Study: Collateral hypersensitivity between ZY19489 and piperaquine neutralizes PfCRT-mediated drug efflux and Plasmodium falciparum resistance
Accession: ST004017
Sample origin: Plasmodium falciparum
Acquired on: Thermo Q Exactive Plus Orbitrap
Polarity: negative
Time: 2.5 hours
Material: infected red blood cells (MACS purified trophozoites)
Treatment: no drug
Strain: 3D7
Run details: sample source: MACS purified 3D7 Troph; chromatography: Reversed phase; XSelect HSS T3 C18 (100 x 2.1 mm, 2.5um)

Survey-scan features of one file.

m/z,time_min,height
376.324,21.03,2.3e5
405.291,21.03,1.5e5
369.314,21.03,1.0e5
736.496,21.03,9.3e4
284.239,21.03,8.0e4
362.272,21.03,7.4e4
442.367,21.03,5.6e4
568.472,21.03,5.5e4
403.281,21.03,5.2e4
379.229,21.04,2.7e5
365.244,21.04,2.5e5
567.488,21.04,2.0e5
712.496,21.04,1.7e5
319.217,21.04,1.6e5
613.519,21.04,1.5e5
377.283,21.04,1.2e5
271.229,21.04,1.2e5
333.209,21.04,1.1e5
512.409,21.04,8.8e4
295.229,21.04,7.2e4
510.393,21.04,7.0e4
637.530,21.04,6.5e4
496.414,21.04,5.5e4
347.236,21.04,5.3e4
455.271,21.04,5.3e4
526.461,21.05,4.3e5
492.383,21.05,8.4e4
550.461,21.05,8.0e4
502.417,21.05,6.5e4
410.257,21.05,6.3e4
413.340,21.06,3.6e5
679.614,21.06,7.0e4
420.303,21.06,5.6e4
323.191,21.07,1.3e5
262.182,21.07,1.2e5
417.291,21.07,7.8e4
367.246,21.07,6.8e4
269.213,21.08,2.7e5
429.372,21.08,2.3e5
258.208,21.08,1.8e5
527.464,21.08,1.5e5
418.371,21.08,1.3e5
257.213,21.08,1.1e5
429.291,21.08,8.3e4
403.335,21.08,6.2e4
364.288,21.08,6.0e4
517.367,21.08,5.6e4
501.667,21.08,5.3e4
512.445,21.09,3.8e5
376.264,21.09,2.4e5
431.343,21.09,2.4e5
459.338,21.09,1.4e5
326.272,21.09,1.4e5
391.298,21.09,9.2e4
330.222,21.09,6.7e4
393.255,21.09,5.6e4
299.235,21.10,3.2e5
499.377,21.10,2.3e5
417.299,21.10,9.7e4
365.248,21.10,8.4e4
459.233,21.10,6.3e4
475.333,21.11,1.2e5
290.214,21.11,9.3e4
510.419,21.11,8.7e4
391.335,21.11,7.3e4
440.259,21.12,8.5e4
276.198,21.12,7.2e4
387.244,21.13,1.1e5
461.325,21.13,9.8e4
297.256,21.13,8.5e4
433.322,21.13,6.6e4
475.320,21.13,5.8e4
343.298,21.14,3.7e5
447.338,21.14,2.1e5
344.282,21.14,1.5e5
416.304,21.14,9.1e4
412.292,21.14,7.3e4
445.330,21.14,6.5e4
454.331,21.14,6.4e4
524.409,21.14,5.8e4
335.191,21.15,1.0e5
386.272,21.15,1.0e5
376.272,21.15,9.6e4
420.278,21.15,6.8e4
291.198,21.15,6.2e4
421.287,21.15,5.8e4
406.346,21.15,5.4e4
355.298,21.16,5.5e5
552.477,21.16,7.4e4
469.439,21.16,5.8e4
496.377,21.17,8.0e4
399.361,21.18,4.5e5
330.230,21.18,1.9e5
467.387,21.18,1.5e5
320.201,21.18,1.0e5
487.358,21.18,8.9e4
281.175,21.18,8.4e4
465.408,21.18,7.3e4
422.341,21.18,6.9e4
457.403,21.19,4.5e5
425.341,21.19,3.8e5
461.379,21.19,1.2e5
261.189,21.19,1.2e5
341.283,21.19,1.1e5
448.309,21.19,1.0e5
305.196,21.19,8.9e4
433.217,21.19,7.7e4
464.351,21.19,6.7e4
484.403,21.19,6.3e4
465.335,21.20,4.3e5
377.259,21.20,2.7e5
271.229,21.20,2.1e5
433.358,21.20,9.2e4
476.365,21.20,8.1e4
619.292,21.20,5.4e4
323.236,21.21,3.0e5
457.359,21.21,1.1e5
500.409,21.21,9.2e4
359.213,21.21,6.4e4
482.334,21.21,5.5e4
595.291,21.21,5.5e4
452.304,21.22,1.0e5
568.472,21.22,6.9e4
493.403,21.22,6.4e4
501.393,21.22,6.1e4
653.304,21.23,2.3e5
457.367,21.23,1.7e5
387.325,21.23,8.2e4
416.359,21.23,6.6e4
514.675,21.23,6.2e4
428.259,21.23,5.5e4
345.258,21.24,4.9e5
389.266,21.24,3.9e5
474.398,21.24,2.5e5
519.401,21.24,1.9e5
388.269,21.24,1.8e5
495.381,21.24,1.5e5
344.261,21.24,1.2e5
367.218,21.24,9.3e4
518.404,21.24,8.1e4
379.229,21.24,8.0e4
466.392,21.24,5.6e4
662.587,21.24,5.6e4
373.264,21.25,4.2e5
414.316,21.25,4.2e5
424.345,21.25,2.9e5
509.364,21.25,1.7e5
416.313,21.25,1.4e5
378.339,21.25,1.1e5
424.309,21.25,9.5e4
365.244,21.25,8.2e4
284.238,21.25,5.9e4
501.357,21.25,5.3e4
365.283,21.26,3.5e5
415.356,21.26,2.7e5
544.270,21.26,8.1e4
520.270,21.26,7.2e4
319.217,21.26,5.8e4
471.418,21.27,9.3e4
556.472,21.27,6.4e4
430.330,21.28,2.2e5
443.351,21.28,1.5e5
384.277,21.28,1.3e5
414.336,21.28,8.8e4
381.314,21.28,6.2e4
438.336,21.28,5.8e4
415.283,21.28,5.3e4
334.242,21.29,4.2e5
404.307,21.29,3.3e5
377.253,21.29,3.0e5
405.254,21.29,1.4e5
368.330,21.29,1.2e5
337.237,21.29,1.2e5
338.272,21.29,1.1e5
406.304,21.29,1.1e5
333.246,21.29,1.0e5
463.333,21.29,7.7e4
399.267,21.29,5.8e4
499.433,21.29,5.4e4
354.286,21.29,5.2e4
429.299,21.30,4.6e5
453.335,21.30,3.9e5
485.361,21.30,2.8e5
444.346,21.30,2.2e5
361.251,21.30,1.3e5
427.356,21.30,1.1e5
351.222,21.30,1.1e5
401.259,21.30,9.0e4
610.592,21.30,7.2e4
526.424,21.30,6.4e4
527.445,21.30,5.7e4
559.360,21.30,5.3e4
483.346,21.31,5.2e5
461.317,21.31,1.2e5
420.302,21.31,1.1e5
258.208,21.31,1.0e5
412.393,21.31,5.7e4
361.259,21.32,2.7e5
376.272,21.32,1.7e5
316.255,21.32,1.7e5
403.319,21.32,1.4e5
417.335,21.32,7.8e4
438.325,21.33,6.3e4
386.293,21.34,3.8e5
870.406,21.34,2.6e5
299.235,21.34,1.5e5
360.263,21.34,1.2e5
596.528,21.34,1.0e5
375.267,21.34,9.9e4
677.185,21.34,7.0e4
554.456,21.34,5.8e4
431.270,21.34,5.5e4
391.275,21.34,4.8e5
433.310,21.34,4.6e5
650.142,21.34,3.6e5
710.153,21.34,2.4e5
477.318,21.34,2.1e5
455.315,21.34,2.0e5
374.235,21.34,1.8e5
630.180,21.34,1.5e5
702.217,21.34,1.2e5
570.154,21.34,1.2e5
476.321,21.34,1.2e5
417.222,21.34,7.9e4
469.286,21.34,7.8e4
411.244,21.34,7.5e4
299.224,21.34,6.9e4
570.171,21.34,6.0e4
986.465,21.34,6.0e4
428.340,21.34,5.9e4
644.196,21.35,4.7e5
790.129,21.35,4.5e5
493.330,21.35,3.5e5
660.170,21.35,2.3e5
489.279,21.35,1.2e5
623.170,21.35,7.2e4
696.168,21.35,6.0e4
403.298,21.36,3.1e5
510.429,21.36,1.0e5
399.361,21.37,3.1e5
615.173,21.37,1.3e5
652.138,21.37,9.7e4
406.262,21.37,7.6e4
457.286,21.37,5.5e4
269.213,21.38,4.8e5
472.414,21.38,1.3e5
433.330,21.38,1.1e5
578.493,21.38,6.5e4
393.314,21.39,2.6e5
972.474,21.39,1.2e5
368.282,21.39,1.1e5
668.173,21.39,9.7e4
613.544,21.39,7.4e4
424.356,21.39,5.9e4
669.299,21.40,6.6e4
401.340,21.41,2.6e5
371.329,21.41,1.5e5
511.377,21.41,1.1e5
313.251,21.41,5.3e4
306.209,21.42,3.6e5
550.461,21.42,7.5e4
499.341,21.43,6.5e4
465.335,21.44,4.2e5
407.270,21.44,2.7e5
417.301,21.44,1.1e5
339.303,21.44,8.3e4
361.272,21.44,7.8e4
676.181,21.44,5.6e4
403.276,21.45,1.9e5
537.393,21.45,1.2e5
341.282,21.45,1.2e5
405.272,21.45,6.0e4
373.309,21.45,5.7e4
425.304,21.46,5.1e5
445.355,21.46,1.7e5
394.283,21.46,1.2e5
416.304,21.46,9.3e4
372.314,21.46,6.4e4
474.398,21.47,5.0e5
407.330,21.47,4.9e5
519.401,21.47,4.4e5
771.687,21.47,3.4e5
518.405,21.47,2.0e5
374.257,21.47,1.0e5
502.388,21.47,6.9e4
364.299,21.47,6.3e4
827.761,21.47,5.7e4
573.375,21.47,5.7e4
403.308,21.48,4.2e5
337.207,21.48,3.6e5
509.364,21.48,2.9e5
404.307,21.48,2.9e5
415.356,21.48,2.6e5
406.304,21.48,1.0e5
306.245,21.48,8.0e4
363.267,21.48,7.4e4
449.353,21.48,5.7e4
374.293,21.48,5.5e4
445.322,21.49,2.5e5
495.380,21.49,2.5e5
334.242,21.49,2.2e5
378.249,21.49,1.9e5
395.277,21.49,1.8e5
309.256,21.49,1.4e5
377.253,21.49,1.0e5
361.189,21.49,6.0e4
471.346,21.50,1.1e5
630.535,21.50,6.2e4
471.313,21.50,5.2e4
441.335,21.51,2.6e5
373.264,21.51,2.4e5
304.229,21.51,1.6e5
484.330,21.51,6.2e4
528.476,21.52,3.1e5
290.214,21.52,1.2e5
412.320,21.52,1.1e5
597.307,21.53,1.0e5
487.377,21.53,8.1e4
307.196,21.54,4.9e5
653.304,21.54,3.0e5
495.346,21.54,2.5e5
467.387,21.54,1.2e5
457.359,21.54,1.0e5
424.328,21.54,5.7e4
492.408,21.55,2.0e5
485.223,21.55,1.0e5
489.279,21.55,9.8e4
330.267,21.55,8.4e4
431.306,21.55,7.4e4
539.445,21.55,7.1e4
404.312,21.55,6.0e4
501.356,21.55,5.6e4
421.381,21.55,5.4e4
342.266,21.56,1.7e5
436.357,21.56,5.3e4
743.490,21.57,6.2e4
458.362,21.57,5.9e4
487.264,21.58,1.1e5
522.286,21.58,1.1e5
332.225,21.58,9.3e4
333.209,21.58,7.2e4
468.335,21.58,6.4e4
582.524,21.58,5.5e4
387.288,21.58,5.3e4
441.371,21.59,1.6e5
485.434,21.59,1.2e5
418.294,21.59,8.2e4
344.282,21.59,7.1e4
443.387,21.60,1.8e5
395.366,21.60,1.8e5
397.382,21.60,1.2e5
313.240,21.60,9.7e4
460.377,21.60,5.5e4
433.358,21.61,3.6e5
402.307,21.61,1.0e5
500.409,21.61,1.0e5
349.251,21.61,8.5e4
582.451,21.61,6.2e4
271.229,21.62,4.1e5
483.275,21.62,7.0e4
630.526,21.62,6.1e4
424.346,21.63,5.5e5
378.339,21.63,2.4e5
466.392,21.63,1.1e5
552.404,21.63,6.7e4
568.508,21.64,4.0e5
416.314,21.64,2.3e5
554.456,21.64,1.9e5
611.156,21.64,1.2e5
783.698,21.64,7.8e4
605.492,21.64,5.3e4
346.242,21.65,4.1e5
785.702,21.65,1.3e5
663.571,21.65,1.1e5
397.334,21.65,6.5e4
806.739,21.66,3.8e5
390.249,21.66,2.3e5
389.253,21.66,1.2e5
485.351,21.66,1.0e5
345.245,21.66,9.3e4
493.402,21.66,8.6e4
532.420,21.67,4.9e5
855.792,21.67,3.7e5
459.338,21.67,2.3e5
877.773,21.67,1.4e5
561.408,21.67,7.2e4
531.424,21.67,6.5e4
560.412,21.67,6.2e4
586.519,21.67,5.4e4
381.233,21.68,2.0e5
503.425,21.68,1.3e5
625.339,21.68,8.7e4
547.432,21.68,5.6e4
369.303,21.68,5.6e4
465.306,21.69,1.4e5
441.407,21.69,1.2e5
417.335,21.69,1.0e5
759.668,21.69,9.9e4
392.265,21.69,7.5e4
420.278,21.69,7.4e4
